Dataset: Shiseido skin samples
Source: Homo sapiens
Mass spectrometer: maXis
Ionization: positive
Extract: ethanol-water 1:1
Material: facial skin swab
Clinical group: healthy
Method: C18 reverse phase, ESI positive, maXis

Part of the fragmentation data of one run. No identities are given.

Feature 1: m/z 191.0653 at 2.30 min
116.984/36; 139.016/28; 147.034/46; 147.946/19; 150.970/28
160.985/53; 162.004/53; 169.049/62; 169.864/12; 170.104/6
174.975/100; 179.000/31

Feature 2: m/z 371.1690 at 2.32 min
123.022/1; 133.084/1; 151.035/1; 167.062/1; 175.055/9
177.051/1; 177.110/2; 193.065/31; 194.069/2; 195.060/8
196.061/1; 202.998/1; 219.084/3; 220.084/1; 220.124/1
250.100/1; 263.109/14; 264.109/3; 327.198/4; 328.201/2
351.109/2; 351.160/100; 351.259/1; 352.164/15; 353.166/4
353.204/1; 369.172/6; 371.167/27

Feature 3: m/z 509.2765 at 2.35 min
133.086/29; 148.052/27; 281.843/25; 295.171/22; 347.819/33
382.993/21; 389.177/26; 395.303/33; 404.948/32; 423.972/34
426.189/35; 431.428/22; 436.917/39; 439.195/23; 444.737/28
451.187/23; 461.034/25; 461.168/38; 463.823/25; 469.224/26
473.001/27; 474.949/29; 486.456/21; 490.198/21; 497.142/22
498.490/60; 507.248/21; 507.506/100

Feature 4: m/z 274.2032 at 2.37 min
86.100/4; 112.110/11; 140.066/5; 140.103/3; 158.119/5
161.055/6; 181.123/4; 182.130/5; 185.048/5; 198.151/16
215.898/6; 216.165/6; 221.070/4; 221.192/3; 272.148/4
274.203/100

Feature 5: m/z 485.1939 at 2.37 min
192.060/4; 193.041/4; 196.129/4; 207.047/5; 219.055/6
262.074/3; 263.082/8; 289.094/4; 300.052/3; 307.106/17
327.200/3; 332.861/3; 333.116/10; 345.110/3; 351.137/14
358.784/3; 377.170/3; 377.443/4; 384.471/3; 395.155/9
403.214/3; 410.913/3; 423.212/3; 439.187/100; 439.284/6
440.189/28; 441.188/10; 483.260/3

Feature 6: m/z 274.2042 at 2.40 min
96.089/15; 112.110/12; 113.116/5; 126.050/3; 130.061/4
140.110/33; 144.084/20; 156.081/10; 157.048/14; 159.093/41
177.045/3; 184.074/24; 198.068/17; 198.148/9; 202.087/37
249.936/8; 256.985/11; 257.036/10; 257.260/11; 274.202/100

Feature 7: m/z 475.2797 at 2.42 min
101.057/7; 101.074/5; 119.071/6; 133.085/16; 146.086/5
149.059/5; 175.144/6; 177.114/13; 189.112/10; 205.104/6
219.054/6; 239.142/5; 254.893/5; 263.151/12; 263.185/5
269.164/9; 295.192/5; 313.186/8; 317.109/7; 369.216/5
389.863/6; 420.334/7; 427.922/6; 429.294/5; 432.240/6
433.826/5; 456.241/5; 475.278/100

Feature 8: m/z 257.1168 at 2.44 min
99.051/25; 104.068/3; 104.083/8; 140.106/19; 158.114/19
160.055/29; 182.072/21; 202.106/24; 221.098/20; 237.092/27
239.151/30; 257.114/100

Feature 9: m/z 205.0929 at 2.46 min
126.044/1; 139.052/3; 145.019/1; 148.056/1; 152.058/1
161.065/17; 163.027/1; 174.073/1; 181.041/1; 183.078/32
184.081/1; 187.027/1; 189.046/4; 205.092/100

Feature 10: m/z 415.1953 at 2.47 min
89.060/2; 101.021/2; 105.013/3; 123.022/2; 125.024/2
133.087/6; 149.043/5; 175.056/9; 176.062/2; 193.065/35
195.061/5; 196.136/3; 219.086/10; 220.084/4; 221.089/2
263.108/16; 264.083/3; 264.109/4; 307.135/8; 308.147/2
309.127/2; 309.171/3; 371.231/6; 395.187/100; 396.190/22
397.195/3; 413.200/8; 415.192/45

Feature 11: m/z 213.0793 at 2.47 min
117.969/15; 125.989/24; 137.035/33; 137.166/5; 138.034/100
146.037/6; 148.035/6; 158.976/20; 160.044/40; 178.997/16
183.993/19; 191.063/43; 194.939/29; 195.088/24; 202.079/25
203.023/19; 204.001/6; 205.014/38

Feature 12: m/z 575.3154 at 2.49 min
189.041/25; 205.092/100; 243.064/38; 260.050/28; 263.081/27
272.151/29; 322.234/37; 328.110/23; 330.164/26; 346.111/27
350.151/64; 352.176/25; 389.147/42; 390.209/29; 391.469/35
413.345/26; 426.894/22; 437.025/34; 445.274/22; 479.574/36
481.259/73; 515.711/31; 517.269/35; 530.454/33; 539.105/38
571.847/26; 572.278/28; 573.296/87

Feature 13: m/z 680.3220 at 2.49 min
235.061/28; 250.097/36; 281.097/19; 309.203/26; 333.220/23
365.143/19; 371.003/33; 375.040/23; 384.960/23; 407.226/21
409.169/100; 409.232/27; 459.351/24; 462.101/33; 497.507/34
500.814/23; 501.239/28; 512.061/26; 513.669/23; 522.613/20
525.294/31; 526.027/54; 555.421/21; 566.984/22; 575.276/23
587.577/27; 620.262/24; 644.257/25

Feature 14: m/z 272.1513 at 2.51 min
95.086/14; 114.054/11; 123.080/3; 124.087/1; 158.116/4
180.141/3; 208.132/1; 226.145/2; 254.139/100; 255.144/14
256.151/1; 272.150/47

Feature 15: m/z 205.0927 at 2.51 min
105.012/11; 163.037/12; 183.080/30; 185.969/9; 186.069/11
186.932/6; 189.043/10; 205.092/100

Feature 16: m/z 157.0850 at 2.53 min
84.959/2; 123.078/4; 157.084/100

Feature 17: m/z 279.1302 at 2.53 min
86.098/7; 113.958/4; 132.989/5; 145.053/5; 154.058/7
160.062/8; 163.059/5; 166.084/5; 167.064/22; 172.119/5
182.071/16; 183.068/6; 184.066/6; 189.079/6; 194.883/4
204.083/73; 205.036/4; 207.050/5; 211.091/13; 219.056/12
226.098/17; 233.073/7; 241.096/5; 257.111/5; 260.868/4
260.913/10; 264.080/4; 279.128/100

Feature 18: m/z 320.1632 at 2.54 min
90.054/40; 122.096/53; 135.061/50; 161.007/42; 163.050/85
174.104/65; 182.064/24; 200.090/29; 207.051/41; 209.075/27
217.064/45; 235.088/32; 242.935/59; 245.020/45; 292.075/45
293.136/56; 302.112/29; 303.232/45; 309.973/45; 312.927/56
318.171/44; 320.159/100

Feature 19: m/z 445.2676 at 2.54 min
87.102/14; 133.089/16; 134.088/9; 161.094/12; 171.103/22
177.117/32; 189.088/12; 227.034/10; 239.156/17; 265.142/21
266.949/9; 282.990/11; 285.090/11; 293.822/14; 295.173/12
296.176/10; 315.353/13; 330.164/11; 336.852/9; 338.353/10
349.155/10; 359.880/15; 379.135/14; 397.656/11; 413.155/9
443.240/10; 443.332/14; 445.273/100

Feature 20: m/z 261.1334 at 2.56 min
185.106/15; 198.988/6; 201.922/11; 226.077/12; 232.048/8
237.063/20; 249.060/16; 261.131/100

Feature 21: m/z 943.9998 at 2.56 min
162.995/13; 205.085/32; 227.101/28; 299.062/16; 342.156/22
357.183/14; 405.266/14; 453.206/25; 457.209/13; 473.539/14
485.192/13; 486.203/15; 529.303/22; 586.139/26; 620.772/23
621.912/8; 651.113/11; 660.889/16; 715.096/21; 723.270/9
729.150/9; 730.681/18; 776.758/26; 803.773/18; 806.820/27
881.726/16; 892.106/17; 943.994/100

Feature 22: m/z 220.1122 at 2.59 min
116.007/17; 122.055/22; 131.026/12; 132.055/24; 133.085/37
144.070/43; 149.050/18; 167.099/4; 175.060/23; 175.096/25
177.105/14; 180.073/7; 192.078/8; 193.059/34; 193.076/57
197.100/39; 214.923/9; 217.101/21; 218.089/20; 220.112/100

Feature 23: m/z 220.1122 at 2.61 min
113.992/35; 123.022/38; 129.044/25; 147.026/22; 149.037/17
153.075/13; 165.060/33; 177.117/33; 183.981/36; 191.052/26
193.066/30; 194.070/7; 197.101/7; 204.117/19; 209.214/5
213.005/27; 220.111/100

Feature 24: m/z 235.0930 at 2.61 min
97.098/11; 103.078/15; 133.016/10; 138.030/13; 160.049/26
178.998/11; 182.058/35; 184.940/3; 198.932/8; 204.072/14
205.013/23; 207.041/11; 219.033/8; 219.057/25; 220.074/12
235.091/100

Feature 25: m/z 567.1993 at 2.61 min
141.017/36; 160.070/37; 229.036/29; 229.924/28; 237.116/29
238.958/35; 282.175/36; 283.197/35; 299.081/34; 395.138/32
425.504/29; 446.732/32; 453.196/100; 453.242/37; 453.998/28
454.208/40; 467.422/42; 475.191/67; 476.179/38; 477.498/33
484.088/41; 485.293/28; 521.189/64; 547.531/76; 549.417/34
564.323/67; 564.427/38; 567.199/59

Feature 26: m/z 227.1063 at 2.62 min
127.075/3; 145.023/3; 150.912/2; 152.059/3; 161.064/5
163.023/3; 174.075/8; 183.079/9; 183.205/1; 189.044/4
197.993/1; 201.070/4; 205.091/31; 206.094/3; 207.046/2
209.204/3; 211.090/3; 216.045/2; 219.086/2; 225.067/3
227.104/100

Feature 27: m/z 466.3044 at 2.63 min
96.086/8; 101.060/9; 167.105/24; 184.131/7; 216.093/6
219.145/8; 261.160/7; 265.134/7; 292.989/9; 323.850/10
347.901/7; 351.680/12; 368.094/7; 369.147/13; 376.869/7
384.139/9; 384.947/7; 385.286/6; 386.900/6; 387.108/7
392.169/7; 396.849/13; 398.228/7; 421.181/6; 435.231/6
441.505/7; 446.862/6; 466.303/100

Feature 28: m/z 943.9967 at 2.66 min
157.080/10; 253.041/4; 291.068/3; 342.138/4; 395.478/2
544.014/5; 558.948/3; 592.085/3; 601.109/6; 657.947/2
664.953/4; 699.939/7; 709.815/4; 709.909/4; 849.462/4
920.619/2; 928.141/2; 943.999/100

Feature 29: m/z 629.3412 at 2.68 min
233.068/7; 249.126/5; 250.135/3; 272.921/5; 277.100/6
300.079/4; 307.070/4; 352.135/5; 357.132/3; 365.142/5
370.199/3; 417.185/4; 441.108/6; 464.104/5; 471.296/4
497.226/12; 522.236/4; 537.157/3; 559.089/3; 563.688/4
585.327/3; 596.928/3; 608.919/3; 625.785/5; 626.168/3
627.284/3; 627.787/4; 629.337/100

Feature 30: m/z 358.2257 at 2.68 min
145.049/9; 147.025/11; 158.114/14; 181.067/20; 182.120/30
183.140/10; 209.124/8; 211.077/14; 213.881/12; 223.046/11
234.184/5; 235.154/17; 240.054/13; 241.125/15; 248.110/14
251.072/12; 263.111/29; 274.840/13; 290.073/19; 298.201/31
300.208/7; 301.193/12; 329.200/7; 331.215/26; 332.393/13
333.012/6; 335.152/29; 358.228/100

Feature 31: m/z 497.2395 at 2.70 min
249.114/1; 268.089/1; 270.083/1; 495.249/1; 497.236/100

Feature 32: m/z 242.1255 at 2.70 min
123.024/22; 129.040/24; 133.086/26; 144.070/33; 147.055/15
172.988/33; 175.067/20; 178.115/20; 191.101/15; 192.076/14
193.073/50; 217.090/46; 219.079/100; 223.204/20; 231.103/25
236.109/14; 242.124/18

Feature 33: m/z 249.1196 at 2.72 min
133.084/1; 139.059/1; 152.047/1; 161.064/2; 174.072/1
183.080/4; 189.042/4; 193.066/1; 196.088/1; 205.092/8
207.053/4; 218.096/1; 227.104/14; 228.101/1; 231.054/1
233.071/5; 249.118/100

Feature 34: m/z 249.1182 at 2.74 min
95.085/7; 161.099/6; 171.038/7; 173.060/7; 190.064/7
193.071/3; 205.071/11; 205.097/11; 212.162/7; 220.051/9
227.036/6; 227.102/17; 228.067/10; 229.037/11; 249.117/100

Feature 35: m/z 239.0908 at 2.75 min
87.081/9; 120.083/7; 133.086/21; 148.061/8; 185.095/7
196.078/5; 196.951/10; 205.085/7; 207.052/8; 213.058/5
220.064/5; 220.097/6; 221.058/9; 221.120/8; 221.147/7
239.091/100

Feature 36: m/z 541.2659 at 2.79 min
168.986/1; 279.113/1; 539.248/1; 541.261/100

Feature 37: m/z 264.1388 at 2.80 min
89.054/61; 129.056/36; 133.085/46; 133.129/21; 137.038/42
144.072/63; 166.088/41; 173.061/34; 175.064/31; 177.116/52
184.987/33; 191.073/42; 193.065/100; 207.052/15; 211.106/35
219.054/20; 219.078/47; 219.122/57; 226.080/53; 237.076/44
241.129/28; 244.029/26; 247.904/30; 262.128/49

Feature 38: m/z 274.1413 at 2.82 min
132.058/8; 137.002/8; 140.070/5; 154.069/9; 176.100/5
181.039/7; 183.117/4; 193.070/6; 195.101/5; 199.102/7
211.052/8; 216.022/5; 217.014/5; 219.076/6; 219.100/4
222.944/5; 236.091/4; 236.937/7; 250.111/7; 251.110/6
253.110/8; 255.908/5; 256.049/5; 257.041/4; 257.060/6
263.111/4; 264.134/7; 274.142/100

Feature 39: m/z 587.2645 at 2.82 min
149.011/9; 189.048/10; 203.998/14; 257.183/13; 259.076/13
277.097/39; 277.872/10; 296.108/8; 321.123/19; 321.924/10
326.085/9; 333.914/17; 347.139/9; 365.152/13; 390.745/11
392.966/14; 420.109/10; 424.130/9; 459.342/10; 481.551/8
487.371/10; 541.251/100; 542.258/38; 546.274/11; 556.551/14
561.007/11; 568.862/12; 587.270/17

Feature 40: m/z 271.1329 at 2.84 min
95.088/42; 112.035/23; 126.136/20; 141.120/21; 155.043/27
161.069/32; 163.928/27; 183.049/14; 198.923/20; 210.121/21
215.020/16; 224.133/16; 225.193/12; 227.889/6; 229.917/15
232.029/20; 234.073/16; 234.947/69; 236.956/16; 241.126/14
248.832/18; 249.116/39; 252.125/24; 252.937/21; 253.015/16
253.115/8; 254.127/14; 271.135/100

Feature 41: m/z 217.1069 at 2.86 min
81.034/3; 82.943/3; 174.972/3; 175.078/1; 180.949/4
189.073/7; 198.958/3; 209.073/3; 212.069/3; 217.105/100

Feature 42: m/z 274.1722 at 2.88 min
87.047/9; 87.067/10; 89.060/91; 107.073/6; 124.078/6
133.087/100; 134.090/8; 135.090/8; 155.101/6; 157.088/6
168.110/7; 175.097/5; 175.154/7; 177.113/71; 198.998/5
199.127/12; 200.930/8; 215.053/8; 219.122/7; 221.140/11
231.034/6; 239.152/6; 240.155/7; 247.029/5; 252.958/9
255.055/5; 268.944/5; 274.170/15

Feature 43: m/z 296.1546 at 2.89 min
89.060/6; 120.046/2; 123.051/2; 123.111/2; 133.088/2
149.038/1; 166.087/2; 176.085/4; 184.081/1; 184.169/1
192.034/1; 193.066/3; 199.100/2; 209.088/2; 219.080/2
233.063/2; 242.130/1; 253.083/1; 263.115/1; 273.096/2
277.063/2; 278.091/2; 284.114/1; 286.148/3; 287.146/2
288.975/1; 294.146/13; 296.154/100

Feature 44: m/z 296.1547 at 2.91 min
89.061/8; 123.120/8; 139.109/7; 141.088/5; 151.110/2
152.041/5; 161.093/4; 182.050/5; 193.061/5; 193.138/16
198.095/5; 203.106/6; 207.057/4; 213.031/6; 217.136/4
221.120/3; 224.202/2; 232.928/4; 239.143/5; 246.145/5
251.079/8; 251.109/10; 294.188/3; 296.152/100

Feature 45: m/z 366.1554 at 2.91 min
115.115/1; 124.084/1; 180.099/2; 194.076/1; 201.117/1
208.803/1; 234.086/1; 240.007/1; 245.061/1; 251.156/1
254.135/2; 255.114/1; 256.148/1; 272.924/1; 276.117/2
290.112/1; 294.134/11; 296.164/1; 312.124/1; 321.145/1
328.102/1; 343.092/1; 344.170/1; 345.176/1; 348.117/1
350.191/1; 356.898/1; 366.154/100

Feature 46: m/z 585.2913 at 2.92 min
167.000/16; 170.129/19; 221.070/11; 225.176/12; 316.852/10
323.072/11; 328.107/13; 336.111/18; 360.369/11; 366.153/10
403.926/14; 415.144/14; 415.245/10; 435.174/13; 446.021/21
479.109/10; 481.018/20; 490.134/12; 499.566/14; 514.193/15
519.153/14; 547.506/22; 548.703/20; 567.367/13; 570.293/11
582.310/19; 583.293/100; 585.285/66

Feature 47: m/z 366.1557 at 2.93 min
95.084/2; 115.078/2; 134.061/1; 185.082/1; 191.023/2
206.019/2; 211.150/2; 219.135/2; 223.033/1; 227.108/2
227.219/3; 233.070/1; 237.153/1; 251.135/1; 254.136/3
255.124/1; 276.124/5; 277.088/3; 294.126/11; 321.019/3
345.160/2; 355.131/2; 357.002/1; 359.220/2; 366.152/100

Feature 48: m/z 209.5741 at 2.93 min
95.088/100; 133.107/56; 151.059/50; 163.028/59; 164.935/67
165.090/39; 176.095/39; 183.021/43; 198.137/57

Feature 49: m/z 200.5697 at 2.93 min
132.984/58; 136.940/59; 141.959/65; 159.967/76; 162.051/100
176.969/72; 187.068/83

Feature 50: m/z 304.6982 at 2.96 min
89.060/100; 89.086/6; 90.061/6; 102.064/7; 131.067/8
133.087/80; 134.086/7; 144.075/12; 144.101/4; 158.967/4
164.110/6; 177.112/38; 178.116/9; 179.112/4; 188.101/10
193.055/4; 199.126/9; 221.139/12; 232.930/4; 240.083/4
254.880/6; 265.166/6; 283.173/16; 284.948/5; 288.046/5
296.182/6; 296.679/7; 303.182/9

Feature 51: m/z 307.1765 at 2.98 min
87.046/4; 89.060/28; 102.058/19; 133.090/85; 157.082/25
173.044/21; 173.077/17; 176.898/32; 177.115/33; 181.044/39
193.050/16; 196.130/8; 211.066/28; 221.139/21; 227.097/8
243.081/26; 254.090/29; 270.138/23; 271.163/32; 283.168/15
285.185/23; 287.067/25; 288.890/25; 305.159/100
